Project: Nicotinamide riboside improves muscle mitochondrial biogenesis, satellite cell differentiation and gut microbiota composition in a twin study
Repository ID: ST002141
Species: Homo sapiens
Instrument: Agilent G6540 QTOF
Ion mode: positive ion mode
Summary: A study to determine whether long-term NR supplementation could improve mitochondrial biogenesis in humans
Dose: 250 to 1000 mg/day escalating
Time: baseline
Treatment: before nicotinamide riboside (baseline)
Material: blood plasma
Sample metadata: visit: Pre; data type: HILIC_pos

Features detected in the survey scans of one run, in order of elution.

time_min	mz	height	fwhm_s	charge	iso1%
11.13	363.314	6.5e2	5	-	-
11.13	198.185	5.8e2	10	-	-
11.13	211.088	5.4e2	8	-	-
11.13	297.241	5.2e2	17	-	-
11.13	226.122	4.7e2	33	-	-
11.14	372.347	5.5e2	16	-	-
11.14	566.567	5.5e2	14	-	-
11.14	256.262	4.5e2	4	-	-
11.15	358.090	8.1e2	4	-	-
11.15	107.069	5.9e2	9	-	-
11.16	322.282	7.1e2	12	-	-
11.16	354.338	6.1e2	6	-	-
11.16	123.055	5.4e2	19	-	-
11.16	244.264	5.3e2	9	-	-
11.16	484.403	5.0e2	17	-	-
11.17	311.184	4.3e2	16	-	-
11.17	421.353	3.8e2	10	-	-
11.18	498.406	4.9e2	4	-	-
11.19	112.039	7.7e2	12	-	-
11.19	245.196	5.1e2	10	-	-
11.19	672.522	5.0e2	8	-	-
11.20	234.222	6.4e2	20	-	-
11.20	206.190	6.2e2	23	-	-
11.20	484.381	5.8e2	10	-	-
11.20	365.344	5.6e2	32	-	-
11.20	306.279	4.3e2	31	-	-
11.20	279.162	4.1e2	7	-	-
11.21	313.330	5.3e2	22	-	-
11.21	422.345	4.7e2	9	-	-
11.22	239.150	1.2e3	40	-	-
11.22	288.253	4.7e2	19	-	-
11.22	344.226	4.4e2	13	-	-
11.22	256.227	4.1e2	18	-	-
11.23	363.310	1.0e3	38	-	-
11.23	277.200	6.7e2	13	-	-
11.23	347.315	5.4e2	28	-	-
11.23	406.203	4.3e2	34	-	-
11.24	256.175	6.8e2	4	-	-
11.24	224.127	4.8e2	17	-	-
11.25	378.326	8.6e2	27	-	-
11.25	176.144	6.6e2	4	-	-
11.25	454.378	6.5e2	10	-	-
11.25	410.350	5.6e2	16	-	-
11.25	181.170	5.2e2	18	-	-
11.25	760.582	4.5e2	13	-	-
11.26	203.063	1.2e3	29	-	-
11.26	782.571	5.6e2	13	-	-
11.26	372.344	5.0e2	3	-	-
11.26	251.153	4.9e2	10	-	-
11.26	200.201	3.9e2	23	-	-
11.27	672.528	5.6e2	7	-	-
11.27	196.129	5.4e2	6	-	-
11.27	408.331	4.3e2	7	-	-
11.28	322.287	9.0e2	17	-	-
11.28	294.250	5.9e2	7	-	-
11.28	200.164	5.8e2	12	-	-
11.28	759.572	4.1e2	12	-	-
11.29	195.149	9.9e2	6	-	-
11.29	213.196	6.5e2	11	-	-
11.29	349.293	4.6e2	8	-	-
11.30	227.174	1.6e3	13	-	-
11.30	372.275	7.0e2	18	-	-
11.30	199.180	5.9e2	7	-	-
11.30	429.340	5.9e2	23	-	-
11.30	462.317	4.9e2	5	-	-
11.31	366.372	8.8e2	19	-	-
11.31	245.194	5.4e2	12	-	-
11.31	659.517	5.3e2	5	-	-
11.31	572.460	4.2e2	7	-	-
11.32	239.082	1.3e3	12	-	-
11.32	256.174	1.0e3	2	-	-
11.32	178.159	7.9e2	7	-	-
11.32	251.185	7.0e2	10	-	-
11.32	758.568	6.4e2	19	-	-
11.32	150.076	4.0e2	6	-	-
11.32	151.130	4.0e2	4	-	-
11.32	223.176	4.0e2	5	-	-
11.32	508.543	3.8e2	6	-	-
11.33	334.308	7.9e2	23	-	-
11.33	352.323	6.8e2	32	-	-
11.33	234.097	6.5e2	34	-	-
11.33	498.396	5.5e2	19	-	-
11.33	138.102	5.3e2	21	-	-
11.33	133.082	5.0e2	10	-	-
11.34	290.287	5.1e2	7	-	-
11.34	107.070	4.8e2	7	-	-
11.35	256.263	7.3e2	29	-	-
11.35	422.348	5.8e2	10	-	-
11.35	396.332	5.5e2	4	-	-
11.35	172.133	4.3e2	29	-	-
11.35	149.070	4.0e2	5	-	-
11.36	153.139	5.8e2	12	-	-
11.37	351.330	9.2e2	32	-	-
11.37	195.185	8.4e2	19	-	-
11.37	89.060	4.6e2	6	-	-
11.37	782.560	3.8e2	5	-	-
11.38	243.207	8.6e2	22	-	-
11.38	277.198	8.6e2	6	-	-
11.38	391.342	8.3e2	12	-	-
11.38	272.258	4.9e2	38	-	-
11.38	157.168	4.4e2	9	-	-
11.38	235.135	3.8e2	6	-	-
11.39	152.118	5.3e2	20	-	-
11.39	268.229	5.0e2	5	-	-
11.39	746.561	4.7e2	16	-	-
11.39	123.055	4.0e2	4	-	-
11.40	311.186	6.1e2	6	-	-
11.40	163.131	5.8e2	8	-	-
11.40	629.502	4.7e2	21	-	-
11.40	528.431	4.6e2	10	-	-
11.40	344.227	4.6e2	9	-	-
11.40	319.286	4.6e2	5	-	-
11.40	283.282	4.3e2	17	-	-
11.40	392.284	4.2e2	10	-	-
11.40	300.225	4.2e2	9	-	-
11.40	171.102	3.9e2	5	-	-
11.41	289.293	6.1e2	32	-	-
11.41	280.240	4.9e2	10	-	-
11.41	279.162	4.7e2	4	-	-
11.41	645.496	4.1e2	18	-	-
11.43	710.206	8.3e2	54	1	52
11.43	213.142	6.9e2	16	-	-
11.43	343.298	5.3e2	6	-	-
11.43	144.138	5.1e2	12	-	-
11.43	224.130	4.9e2	4	-	-
11.44	309.298	8.6e2	25	-	-
11.44	408.329	6.0e2	3	-	-
11.44	196.127	5.5e2	10	-	-
11.44	227.211	4.4e2	15	-	-
11.45	234.222	1.0e3	3	-	-
11.45	125.070	4.2e2	7	-	-
11.46	322.283	8.7e2	13	-	-
11.46	354.335	7.3e2	20	-	-
11.46	242.218	4.4e2	11	-	-
11.46	344.233	4.2e2	7	-	-
11.46	194.157	4.1e2	9	-	-
11.47	185.165	4.9e2	7	-	-
11.47	392.343	4.0e2	15	-	-
11.47	341.358	4.0e2	13	-	-
11.48	358.093	1.1e3	17	-	-
11.48	347.318	4.8e2	5	-	-
11.48	732.544	4.0e2	6	-	-
11.49	300.202	7.5e2	25	-	-
11.49	169.132	4.1e2	18	-	-
11.50	381.341	8.8e2	25	-	-
11.50	193.143	7.9e2	29	-	-
11.50	454.374	6.9e2	26	-	-
11.50	225.124	5.3e2	10	-	-
11.51	283.176	6.6e2	6	-	-
11.51	392.285	4.8e2	5	-	-
11.51	244.262	4.3e2	12	-	-
11.52	311.184	5.6e2	6	-	-
11.52	366.320	5.2e2	8	-	-
11.53	152.118	7.1e2	6	-	-
11.53	150.076	5.8e2	9	-	-
11.53	369.346	5.8e2	32	-	-
11.53	466.371	5.4e2	10	-	-
11.54	226.124	5.5e2	3	-	-
11.54	319.288	4.8e2	9	-	-
11.54	128.107	4.8e2	13	-	-
11.54	343.293	4.4e2	7	-	-
11.55	227.173	1.7e3	13	-	-
11.55	283.172	4.8e2	4	-	-
11.55	356.079	4.8e2	7	-	-
11.56	199.129	1.3e3	49	-	-
11.56	440.381	7.5e2	21	-	-
11.56	347.312	5.8e2	7	-	-
11.56	241.173	5.2e2	4	-	-
11.56	172.097	4.4e2	16	-	-
11.57	237.232	8.9e2	27	-	-
11.57	394.165	8.1e2	21	-	-
11.57	214.180	7.7e2	24	-	-
11.57	484.406	6.7e2	7	-	-
11.57	138.101	6.0e2	15	-	-
11.58	351.330	1.5e3	8	-	-
11.58	325.199	9.5e2	2	-	-
11.58	280.237	7.6e2	13	-	-
11.58	672.525	6.8e2	13	-	-
11.58	216.195	5.2e2	8	-	-
11.58	268.227	5.1e2	6	-	-
11.58	305.268	4.1e2	15	-	-
11.59	157.170	8.1e2	6	-	-
11.60	378.324	9.3e2	9	-	-
11.60	223.988	5.8e2	6	-	-
11.60	172.170	5.4e2	12	-	-
11.60	290.284	5.3e2	18	-	-
11.60	629.503	5.0e2	12	-	-
11.60	211.173	4.8e2	6	-	-
11.60	74.096	4.6e2	8	-	-
11.60	542.427	4.4e2	22	-	-
11.60	126.109	4.2e2	32	-	-
11.60	146.060	4.0e2	4	-	-
11.61	223.216	9.1e2	4	-	-
11.61	155.117	5.7e2	8	-	-
11.61	528.433	5.3e2	18	-	-
11.62	200.200	5.3e2	8	-	-
11.62	300.224	5.1e2	7	-	-
11.63	169.086	6.6e2	16	-	-
11.63	167.118	5.9e2	7	-	-
11.63	294.252	4.3e2	4	-	-
